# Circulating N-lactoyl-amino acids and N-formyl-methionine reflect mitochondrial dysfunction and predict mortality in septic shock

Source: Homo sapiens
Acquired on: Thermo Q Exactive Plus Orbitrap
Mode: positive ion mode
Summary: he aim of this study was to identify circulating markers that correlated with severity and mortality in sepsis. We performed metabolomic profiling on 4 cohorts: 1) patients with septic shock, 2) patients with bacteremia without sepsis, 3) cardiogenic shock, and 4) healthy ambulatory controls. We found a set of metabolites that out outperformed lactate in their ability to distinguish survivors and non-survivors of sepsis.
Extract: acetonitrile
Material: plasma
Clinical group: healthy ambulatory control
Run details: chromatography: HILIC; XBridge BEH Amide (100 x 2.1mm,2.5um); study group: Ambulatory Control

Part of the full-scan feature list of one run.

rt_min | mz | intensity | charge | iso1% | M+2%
3.94 | 138.906 | 6.3e4 | - | - | -
3.94 | 244.850 | 6.2e4 | - | - | -
3.94 | 223.108 | 5.6e4 | - | - | -
3.94 | 153.055 | 5.4e4 | - | - | -
3.94 | 345.002 | 5.2e4 | - | - | -
3.94 | 236.873 | 4.9e4 | - | - | -
3.94 | 291.118 | 4.9e4 | - | - | -
3.94 | 140.903 | 4.4e4 | - | - | -
3.94 | 270.170 | 4.2e4 | - | - | -
3.94 | 285.084 | 4.2e4 | - | - | -
3.94 | 291.069 | 4.1e4 | - | - | -
3.94 | 188.888 | 4.0e4 | - | - | -
3.94 | 341.008 | 4.0e4 | - | - | -
3.94 | 206.022 | 3.8e4 | - | - | -
3.94 | 120.055 | 3.6e4 | - | - | -
3.94 | 718.021 | 3.4e4 | - | - | -
3.96 | 281.113 | 3.4e5 | 1 | 14 | -
3.96 | 303.095 | 9.8e4 | - | - | -
3.96 | 236.998 | 9.7e4 | - | - | -
3.96 | 217.082 | 7.6e4 | - | - | -
3.96 | 275.106 | 7.4e4 | - | - | -
3.96 | 246.097 | 6.1e4 | - | - | -
3.96 | 224.074 | 6.1e4 | - | - | -
3.96 | 246.847 | 5.7e4 | - | - | -
3.96 | 290.160 | 5.6e4 | - | - | -
3.96 | 294.957 | 4.5e4 | - | - | -
3.96 | 313.100 | 4.2e4 | - | - | -
3.96 | 162.112 | 3.5e4 | - | - | -
3.96 | 196.097 | 3.4e4 | - | - | -
3.96 | 208.118 | 2.9e4 | - | - | -
3.98 | 176.037 | 1.9e5 | - | - | -
3.98 | 174.998 | 1.4e5 | - | - | -
3.98 | 183.069 | 1.2e5 | - | - | -
3.98 | 174.112 | 7.1e4 | - | - | -
3.98 | 154.050 | 4.4e4 | - | - | -
4.00 | 136.048 | 6.1e4 | - | - | -
4.00 | 239.063 | 5.3e4 | - | - | -
4.00 | 205.051 | 4.2e4 | - | - | -
4.00 | 216.077 | 3.8e4 | - | - | -
4.02 | 118.065 | 4.1e5 | - | - | -
4.02 | 307.019 | 1.7e5 | - | - | -
4.02 | 104.992 | 1.6e5 | - | - | -
4.02 | 73.076 | 1.2e5 | - | - | -
4.02 | 199.001 | 4.6e4 | - | - | -
4.04 | 244.154 | 6.4e5 | 1 | 10 | -
4.04 | 212.103 | 1.3e5 | - | - | -
4.04 | 205.194 | 7.5e4 | - | - | -
4.04 | 533.090 | 6.6e4 | - | - | -
4.04 | 225.123 | 5.2e4 | - | - | -
4.04 | 395.195 | 5.0e4 | - | - | -
4.04 | 177.102 | 3.7e4 | - | - | -
4.06 | 157.076 | 5.5e5 | - | - | -
4.06 | 475.132 | 3.8e5 | 1 | 22 | -
4.06 | 175.086 | 3.6e5 | - | - | -
4.06 | 218.092 | 2.8e5 | - | - | -
4.06 | 701.203 | 2.4e5 | 1 | 42 | -
4.06 | 265.035 | 2.4e5 | - | - | -
4.06 | 219.076 | 2.3e5 | - | - | -
4.06 | 221.092 | 1.9e5 | - | - | -
4.06 | 196.108 | 1.8e5 | - | - | -
4.06 | 679.222 | 1.6e5 | 1 | 35 | -
4.06 | 355.004 | 1.6e5 | - | - | -
4.06 | 201.065 | 1.6e5 | - | - | -
4.06 | 142.065 | 1.5e5 | - | - | -
4.06 | 346.155 | 1.5e5 | - | - | -
4.06 | 158.084 | 1.4e5 | - | - | -
4.06 | 173.071 | 1.3e5 | - | - | -
4.06 | 581.076 | 1.1e5 | - | - | -
4.06 | 360.131 | 9.8e4 | - | - | -
4.06 | 190.097 | 9.7e4 | - | - | -
4.06 | 145.076 | 8.9e4 | - | - | -
4.06 | 333.022 | 8.1e4 | - | - | -
4.06 | 498.306 | 7.7e4 | - | - | -
4.06 | 228.076 | 7.2e4 | - | - | -
4.06 | 467.152 | 6.9e4 | - | - | -
4.08 | 130.065 | 9.1e5 | 1 | 8 | -
4.08 | 91.054 | 6.0e5 | 1 | 7 | -
4.08 | 206.095 | 5.8e5 | - | - | -
4.08 | 170.060 | 4.1e5 | - | - | -
4.08 | 431.168 | 4.1e5 | 1 | 25 | -
4.08 | 117.057 | 3.6e5 | 1 | 10 | -
4.08 | 296.149 | 3.4e5 | 1 | 20 | -
4.08 | 189.067 | 2.7e5 | - | - | -
4.08 | 143.073 | 2.6e5 | 1 | 18 | -
4.08 | 160.076 | 2.1e5 | - | - | -
4.08 | 338.150 | 2.1e5 | - | - | -
4.08 | 115.054 | 1.8e5 | - | - | -
4.08 | 307.144 | 1.4e5 | - | - | -
4.08 | 520.339 | 1.2e5 | - | - | -
4.08 | 206.117 | 1.0e5 | - | - | -
4.08 | 503.260 | 9.5e4 | - | - | -
4.08 | 203.081 | 9.4e4 | - | - | -
4.08 | 380.255 | 8.3e4 | - | - | -
4.08 | 477.212 | 6.5e4 | - | - | -
4.08 | 71.060 | 5.2e4 | - | - | -
4.08 | 89.038 | 3.5e4 | - | - | -
4.10 | 102.046 | 1.6e5 | - | - | -
4.10 | 74.023 | 1.3e5 | - | - | -
4.10 | 291.031 | 7.6e4 | - | - | -
4.10 | 156.102 | 6.3e4 | - | - | -
4.10 | 78.046 | 6.3e4 | - | - | -
4.10 | 788.611 | 6.1e4 | - | - | -
4.10 | 138.066 | 5.6e4 | - | - | -
4.10 | 357.001 | 5.6e4 | - | - | -
4.10 | 101.035 | 4.3e4 | - | - | -
4.10 | 392.287 | 3.7e4 | - | - | -
4.10 | 781.553 | 3.4e4 | - | - | -
4.12 | 167.083 | 7.9e5 | - | - | -
4.12 | 190.086 | 6.4e5 | 1 | 13 | -
4.12 | 94.065 | 5.5e5 | 1 | 9 | -
4.12 | 77.038 | 3.3e5 | - | - | -
4.12 | 207.112 | 3.3e5 | - | - | -
4.12 | 175.079 | 3.0e5 | - | - | -
4.12 | 759.572 | 2.1e5 | - | - | -
4.12 | 760.584 | 1.9e5 | 1 | 44 | -
4.12 | 148.076 | 1.8e5 | - | - | -
4.12 | 158.117 | 1.7e5 | - | - | -
4.12 | 786.599 | 1.5e5 | - | - | -
4.12 | 119.073 | 1.4e5 | - | - | -
4.12 | 105.070 | 1.4e5 | - | - | -
4.12 | 173.081 | 1.0e5 | - | - | -
4.12 | 308.172 | 9.2e4 | - | - | -
4.12 | 806.567 | 9.1e4 | 1 | 51 | -
4.12 | 175.119 | 9.0e4 | - | - | -
4.12 | 176.128 | 8.6e4 | - | - | -
4.12 | 174.055 | 8.6e4 | - | - | -
4.12 | 305.162 | 7.5e4 | - | - | -
4.12 | 104.062 | 7.4e4 | - | - | -
4.12 | 106.065 | 6.4e4 | - | - | -
4.12 | 522.355 | 6.3e4 | - | - | -
4.12 | 88.112 | 5.5e4 | - | - | -
4.12 | 463.069 | 5.2e4 | - | - | -
4.12 | 501.198 | 5.1e4 | - | - | -
4.12 | 112.087 | 4.3e4 | - | - | -
4.12 | 528.197 | 3.8e4 | - | - | -
4.12 | 329.005 | 3.7e4 | - | - | -
4.14 | 136.076 | 4.8e5 | - | - | -
4.14 | 144.102 | 4.3e5 | - | - | -
4.14 | 253.056 | 4.2e5 | - | - | -
4.14 | 281.113 | 3.6e5 | - | - | -
4.14 | 192.105 | 3.6e5 | - | - | -
4.14 | 85.028 | 2.7e5 | - | - | -
4.14 | 234.167 | 2.7e5 | - | - | -
4.14 | 247.048 | 2.1e5 | - | - | -
4.14 | 436.121 | 1.9e5 | 1 | 27 | -
4.14 | 303.095 | 1.8e5 | - | - | -
4.14 | 496.339 | 1.7e5 | 1 | 24 | -
4.14 | 261.094 | 1.5e5 | - | - | -
4.14 | 163.086 | 1.3e5 | - | - | -
4.14 | 200.140 | 1.1e5 | - | - | -
4.14 | 479.127 | 9.2e4 | - | - | -
4.14 | 810.597 | 8.0e4 | 1 | 56 | -
4.14 | 263.139 | 7.9e4 | - | - | -
4.14 | 199.180 | 5.5e4 | - | - | -
4.14 | 244.063 | 4.3e4 | - | - | -
4.14 | 327.007 | 3.9e4 | - | - | -
4.16 | 220.064 | 6.0e5 | - | - | -
4.16 | 120.076 | 4.5e5 | - | - | -
4.16 | 130.050 | 2.8e5 | - | - | -
4.16 | 203.053 | 2.8e5 | - | - | -
4.16 | 397.110 | 2.2e5 | - | - | -
4.16 | 242.045 | 1.9e5 | - | - | -
4.16 | 236.171 | 1.2e5 | - | - | -
4.16 | 359.124 | 1.1e5 | - | - | -
4.16 | 455.069 | 7.8e4 | - | - | -
4.16 | 170.092 | 7.6e4 | - | - | -
4.16 | 534.311 | 6.5e4 | - | - | -
4.16 | 147.113 | 5.3e4 | - | - | -
4.16 | 88.039 | 4.9e4 | - | - | -
4.16 | 290.269 | 3.8e4 | - | - | -
4.16 | 809.585 | 3.8e4 | - | - | -
4.18 | 112.050 | 8.2e5 | 1 | 5 | -
4.18 | 266.074 | 4.3e5 | - | - | -
4.18 | 226.082 | 1.8e5 | - | - | -
4.18 | 268.009 | 1.8e5 | - | - | -
4.18 | 490.285 | 1.6e5 | - | - | -
4.18 | 154.061 | 1.2e5 | - | - | -
4.18 | 226.024 | 1.0e5 | - | - | -
4.18 | 282.048 | 9.0e4 | - | - | -
4.18 | 257.155 | 8.8e4 | - | - | -
4.18 | 494.080 | 6.5e4 | - | - | -
4.18 | 130.097 | 5.7e4 | - | - | -
4.18 | 270.005 | 4.3e4 | - | - | -
4.18 | 260.075 | 4.3e4 | - | - | -
4.20 | 244.093 | 4.1e5 | - | - | -
4.20 | 446.259 | 1.5e5 | - | - | -
4.20 | 135.003 | 9.5e4 | - | - | -
4.20 | 203.139 | 9.2e4 | - | - | -
4.20 | 138.013 | 8.0e4 | - | - | -
4.20 | 361.165 | 8.0e4 | - | - | -
4.20 | 113.071 | 5.6e4 | - | - | -
4.20 | 325.967 | 5.0e4 | - | - | -
4.20 | 256.118 | 4.5e4 | - | - | -
4.20 | 153.066 | 3.1e4 | - | - | -
4.22 | 402.233 | 2.6e5 | - | - | -
4.22 | 246.108 | 2.2e5 | - | - | -
4.22 | 784.583 | 1.6e5 | 1 | 40 | -
4.22 | 221.096 | 1.6e5 | - | - | -
4.22 | 182.092 | 1.4e5 | - | - | -
4.22 | 223.020 | 1.2e5 | - | - | -
4.22 | 363.126 | 8.4e4 | - | - | -
4.22 | 326.145 | 6.6e4 | - | - | -
4.22 | 302.146 | 5.8e4 | - | - | -
4.22 | 116.082 | 5.3e4 | - | - | -
4.22 | 89.035 | 5.0e4 | - | - | -
4.22 | 287.160 | 4.6e4 | - | - | -
4.22 | 351.158 | 4.2e4 | - | - | -
4.22 | 327.964 | 3.5e4 | - | - | -
4.24 | 80.049 | 4.9e5 | - | - | -
4.24 | 80.948 | 4.4e5 | - | - | -
4.24 | 758.568 | 3.9e5 | - | - | -
4.24 | 115.087 | 2.3e5 | - | - | -
4.24 | 358.207 | 2.0e5 | - | - | -
4.24 | 782.568 | 1.9e5 | 1 | 50 | -
4.24 | 173.128 | 1.5e5 | - | - | -
4.24 | 188.176 | 1.3e5 | - | - | -
4.24 | 188.092 | 1.3e5 | - | - | -
4.24 | 75.031 | 7.8e4 | - | - | -
4.24 | 235.019 | 7.6e4 | - | - | -
4.24 | 159.076 | 7.2e4 | - | - | -
4.24 | 780.551 | 6.3e4 | - | - | -
4.24 | 180.102 | 5.3e4 | - | - | -
4.24 | 266.105 | 4.6e4 | - | - | -
4.24 | 402.137 | 3.7e4 | - | - | -
4.24 | 172.119 | 3.2e4 | - | - | -
4.24 | 407.188 | 3.1e4 | - | - | -
4.26 | 87.093 | 2.6e5 | - | - | -
4.26 | 234.024 | 2.0e5 | - | - | -
4.26 | 82.945 | 1.7e5 | - | - | -
4.26 | 329.142 | 1.5e5 | - | - | -
4.26 | 291.983 | 1.1e5 | - | - | -
4.26 | 160.097 | 7.7e4 | - | - | -
4.26 | 293.980 | 7.3e4 | - | - | -
4.26 | 153.090 | 7.2e4 | - | - | -
4.26 | 217.068 | 7.1e4 | - | - | -
4.26 | 808.582 | 6.9e4 | - | - | -
4.26 | 387.100 | 6.8e4 | - | - | -
4.26 | 192.039 | 6.1e4 | - | - | -
4.26 | 349.941 | 5.3e4 | - | - | -
4.26 | 210.079 | 4.6e4 | - | - | -
4.26 | 351.938 | 4.1e4 | - | - | -
4.26 | 142.061 | 4.0e4 | - | - | -
4.26 | 162.055 | 3.9e4 | - | - | -
4.26 | 312.155 | 3.8e4 | - | - | -
4.26 | 73.028 | 3.7e4 | - | - | -
4.26 | 137.071 | 3.2e4 | - | - | -
4.26 | 206.067 | 3.0e4 | - | - | -
4.28 | 257.074 | 5.9e5 | 1 | 9 | -
4.28 | 146.118 | 2.2e5 | - | - | -
4.28 | 273.048 | 2.0e5 | - | - | -
4.28 | 191.081 | 1.9e5 | 1 | 15 | -
4.28 | 314.180 | 1.4e5 | - | - | -
4.28 | 117.114 | 1.3e5 | - | - | -
4.28 | 366.186 | 9.7e4 | - | - | -
4.28 | 787.602 | 8.1e4 | - | - | -
4.28 | 242.051 | 6.1e4 | - | - | -
4.28 | 93.065 | 6.1e4 | - | - | -
4.28 | 150.077 | 5.8e4 | - | - | -
4.28 | 239.139 | 5.7e4 | - | - | -
4.28 | 168.069 | 5.5e4 | - | - | -
4.28 | 213.063 | 5.4e4 | - | - | -
4.28 | 276.144 | 4.3e4 | - | - | -
4.28 | 70.065 | 3.5e4 | - | - | -
4.30 | 115.087 | 7.6e5 | 1 | 6 | -
4.30 | 176.029 | 4.5e5 | - | - | -
4.30 | 137.068 | 2.6e5 | - | - | -
4.30 | 181.046 | 1.7e5 | - | - | -
4.30 | 90.055 | 8.6e4 | - | - | -
4.30 | 103.050 | 6.8e4 | - | - | -
4.30 | 97.076 | 5.0e4 | - | - | -
4.30 | 192.089 | 4.7e4 | - | - | -
4.30 | 286.114 | 4.1e4 | - | - | -
4.30 | 224.064 | 3.7e4 | - | - | -
4.30 | 233.988 | 3.4e4 | - | - | -
4.32 | 187.058 | 4.5e5 | 1 | 8 | -
4.32 | 289.040 | 3.4e5 | 1 | 9 | -
4.32 | 283.032 | 2.4e5 | - | - | -
4.32 | 192.102 | 2.0e5 | 1 | 12 | -
4.32 | 132.066 | 1.1e5 | - | - | -
4.32 | 184.133 | 8.3e4 | - | - | -
4.32 | 174.112 | 5.5e4 | - | - | -
4.32 | 209.128 | 4.8e4 | - | - | -
4.32 | 277.104 | 4.4e4 | - | - | -
4.32 | 155.045 | 3.2e4 | - | - | -
4.34 | 263.139 | 3.6e5 | 1 | 14 | -
4.34 | 223.108 | 1.6e5 | - | - | -
4.34 | 473.064 | 1.4e5 | - | - | -
4.34 | 245.077 | 1.3e5 | - | - | -
4.34 | 147.047 | 1.0e5 | - | - | -
4.34 | 96.081 | 9.4e4 | - | - | -
4.34 | 495.045 | 9.2e4 | - | - | -
4.34 | 134.118 | 8.7e4 | - | - | -
4.34 | 253.128 | 8.4e4 | - | - | -
4.34 | 270.154 | 8.0e4 | - | - | -
4.34 | 404.958 | 6.1e4 | - | - | -
4.34 | 305.014 | 5.5e4 | - | - | -
4.34 | 209.056 | 4.3e4 | - | - | -
4.34 | 160.043 | 3.4e4 | - | - | -
4.34 | 553.004 | 3.1e4 | - | - | -
4.36 | 276.180 | 4.9e5 | 1 | 14 | -
4.36 | 258.074 | 1.4e5 | - | - | -
4.36 | 413.017 | 1.4e5 | - | - | -
4.36 | 434.999 | 5.1e4 | - | - | -
4.36 | 346.908 | 4.3e4 | - | - | -
4.36 | 215.064 | 4.2e4 | - | - | -
4.38 | 159.113 | 3.5e5 | 1 | 7 | -
4.38 | 182.079 | 1.3e5 | - | - | -
4.38 | 344.911 | 6.7e4 | - | - | -
4.38 | 186.087 | 6.6e4 | - | - | -
4.38 | 286.107 | 4.6e4 | - | - | -
4.38 | 492.958 | 3.3e4 | - | - | -
4.38 | 188.128 | 3.1e4 | - | - | -
4.40 | 80.049 | 6.0e5 | 1 | 8 | 6
4.40 | 246.108 | 5.5e5 | 1 | 10 | -
4.40 | 223.169 | 6.1e4 | - | - | -
4.40 | 381.105 | 4.9e4 | - | - | -
4.40 | 268.090 | 4.3e4 | - | - | -
4.40 | 397.079 | 3.4e4 | - | - | -
4.40 | 176.037 | 3.1e4 | - | - | -
4.42 | 184.001 | 6.6e5 | - | - | -
4.42 | 162.019 | 5.8e5 | - | - | -
4.42 | 243.074 | 5.0e5 | - | - | -
4.42 | 160.097 | 4.4e5 | - | - | -
4.42 | 305.086 | 3.1e5 | - | - | -
4.42 | 271.132 | 2.1e5 | - | - | -
4.42 | 327.068 | 1.9e5 | - | - | -
4.42 | 228.994 | 1.6e5 | - | - | -
4.42 | 152.071 | 1.5e5 | - | - | -
4.42 | 129.055 | 1.1e5 | - | - | -
4.42 | 277.089 | 1.0e5 | - | - | -
4.42 | 436.181 | 1.0e5 | - | - | -
4.42 | 237.087 | 9.1e4 | - | - | -
4.42 | 259.048 | 6.6e4 | - | - | -
4.42 | 279.134 | 6.2e4 | - | - | -
4.42 | 382.070 | 5.9e4 | - | - | -
4.42 | 199.975 | 5.7e4 | - | - | -
4.42 | 142.034 | 5.3e4 | - | - | -
4.42 | 291.191 | 5.2e4 | - | - | -
4.42 | 349.050 | 5.1e4 | - | - | -
4.42 | 241.960 | 4.7e4 | - | - | -
4.42 | 238.095 | 4.7e4 | - | - | -
4.42 | 440.029 | 4.5e4 | - | - | -
4.42 | 234.087 | 3.7e4 | - | - | -
4.42 | 237.019 | 3.6e4 | - | - | -
4.42 | 158.060 | 3.3e4 | - | - | -
4.44 | 122.081 | 7.0e5 | - | - | -
4.44 | 199.063 | 6.1e5 | 1 | 8 | -
4.44 | 88.076 | 5.0e5 | 1 | 5 | -
4.44 | 221.045 | 3.7e5 | - | - | -
4.44 | 758.569 | 3.1e5 | - | - | -
4.44 | 220.108 | 2.9e5 | 1 | 15 | -
4.44 | 173.128 | 2.5e5 | - | - | -
4.44 | 87.093 | 2.4e5 | - | - | -
4.44 | 171.113 | 2.2e5 | - | - | -
4.44 | 222.121 | 1.9e5 | - | - | -
4.44 | 72.081 | 1.9e5 | - | - | -
4.44 | 99.055 | 1.5e5 | - | - | -
4.44 | 782.568 | 1.5e5 | - | - | -
4.44 | 337.142 | 1.4e5 | - | - | -
4.44 | 115.075 | 1.2e5 | - | - | -
4.44 | 329.142 | 1.1e5 | - | - | -
4.44 | 159.149 | 1.1e5 | - | - | -
4.44 | 265.056 | 1.0e5 | - | - | -
4.44 | 158.081 | 9.9e4 | - | - | -
4.44 | 274.165 | 8.6e4 | - | - | -
4.44 | 175.086 | 8.2e4 | - | - | -
4.44 | 291.983 | 7.5e4 | - | - | -
4.44 | 141.066 | 7.3e4 | - | - | -
4.44 | 785.585 | 7.1e4 | - | - | -
4.44 | 408.179 | 6.9e4 | - | - | -
4.44 | 275.123 | 6.3e4 | - | - | -
4.44 | 192.039 | 6.3e4 | - | - | -
4.44 | 808.583 | 6.0e4 | - | - | -
4.44 | 806.568 | 6.0e4 | - | - | -
4.44 | 293.980 | 5.7e4 | - | - | -
4.44 | 810.598 | 5.6e4 | - | - | -
4.44 | 70.073 | 5.5e4 | - | - | -
4.44 | 142.123 | 4.4e4 | - | - | -
4.44 | 408.069 | 4.4e4 | - | - | -
4.44 | 146.980 | 4.1e4 | - | - | -
4.44 | 169.097 | 4.1e4 | - | - | -
4.44 | 154.084 | 4.1e4 | - | - | -
4.44 | 195.121 | 3.9e4 | - | - | -
4.44 | 168.042 | 3.6e4 | - | - | -
4.44 | 312.155 | 3.4e4 | - | - | -
4.44 | 297.105 | 3.1e4 | - | - | -
4.46 | 102.091 | 6.4e5 | 1 | 7 | -
4.46 | 122.063 | 5.5e5 | 1 | 4 | 5
4.46 | 172.097 | 3.1e5 | - | - | -
4.46 | 152.068 | 2.3e5 | - | - | -
4.46 | 234.024 | 1.9e5 | - | - | -
4.46 | 174.050 | 1.8e5 | - | - | -
4.46 | 786.600 | 1.4e5 | 1 | 42 | 14
4.46 | 192.060 | 1.1e5 | - | - | -
4.46 | 127.050 | 9.0e4 | - | - | -
4.46 | 82.065 | 8.9e4 | - | - | -
4.46 | 99.066 | 8.2e4 | - | - | -
4.46 | 156.065 | 6.9e4 | - | - | -
4.46 | 236.021 | 6.1e4 | - | - | -
4.46 | 162.058 | 5.9e4 | - | - | -
